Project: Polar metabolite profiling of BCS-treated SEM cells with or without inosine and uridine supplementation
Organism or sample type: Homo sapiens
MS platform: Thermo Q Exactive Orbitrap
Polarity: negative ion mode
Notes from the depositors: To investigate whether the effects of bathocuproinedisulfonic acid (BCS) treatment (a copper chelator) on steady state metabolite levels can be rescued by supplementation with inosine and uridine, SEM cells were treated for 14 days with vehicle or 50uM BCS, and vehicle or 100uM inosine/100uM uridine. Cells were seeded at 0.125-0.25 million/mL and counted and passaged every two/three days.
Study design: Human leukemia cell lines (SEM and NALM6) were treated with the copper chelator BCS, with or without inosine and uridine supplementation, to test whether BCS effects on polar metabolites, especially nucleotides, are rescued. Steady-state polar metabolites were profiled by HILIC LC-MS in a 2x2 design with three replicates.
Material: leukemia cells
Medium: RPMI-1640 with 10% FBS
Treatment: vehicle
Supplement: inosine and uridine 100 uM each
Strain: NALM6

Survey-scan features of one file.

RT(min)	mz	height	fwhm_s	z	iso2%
15.46	389.047	5.0e4	16	-	-
15.46	408.003	4.2e4	17	-	-
15.46	593.977	3.9e4	81	-	-
15.46	222.983	3.1e4	10	-	-
15.46	200.009	3.0e4	68	-	-
15.46	492.864	2.8e4	17	-	-
15.46	169.027	2.7e4	20	-	-
15.46	100.004	2.7e4	8	-	-
15.48	356.976	3.6e4	56	-	-
15.48	85.004	3.0e4	61	-	-
15.48	169.099	2.8e4	22	-	-
15.48	201.005	2.6e4	14	-	-
15.50	129.021	1.4e6	26	-	-
15.50	607.938	5.3e4	94	-	-
15.50	309.916	4.0e4	94	-	-
15.50	124.005	3.4e4	29	-	-
15.50	216.052	3.2e4	19	-	-
15.50	275.997	3.1e4	13	-	-
15.50	453.024	2.9e4	13	-	-
15.50	277.056	2.7e4	57	-	-
15.52	89.024	6.7e5	7	-	-
15.52	394.938	8.1e4	127	-	-
15.52	359.026	6.8e4	17	-	-
15.52	175.018	4.2e4	18	-	-
15.52	156.956	3.6e4	18	-	-
15.52	314.006	3.4e4	81	-	-
15.52	368.055	2.9e4	35	-	-
15.54	382.965	2.4e5	312	-	-
15.54	277.943	2.1e5	94	-	-
15.54	258.008	2.8e4	19	-	-
15.56	128.037	1.1e6	14	-	-
15.56	96.960	6.4e5	13	-	-
15.56	389.475	3.4e5	29	-	-
15.56	247.987	1.2e5	31	-	-
15.56	326.188	8.8e4	298	-	-
15.56	253.002	4.0e4	89	-	-
15.56	100.012	2.7e4	47	-	-
15.58	265.148	5.3e4	107	-	-
15.60	80.965	5.6e5	7	-	-
15.60	790.941	5.5e4	41	-	-
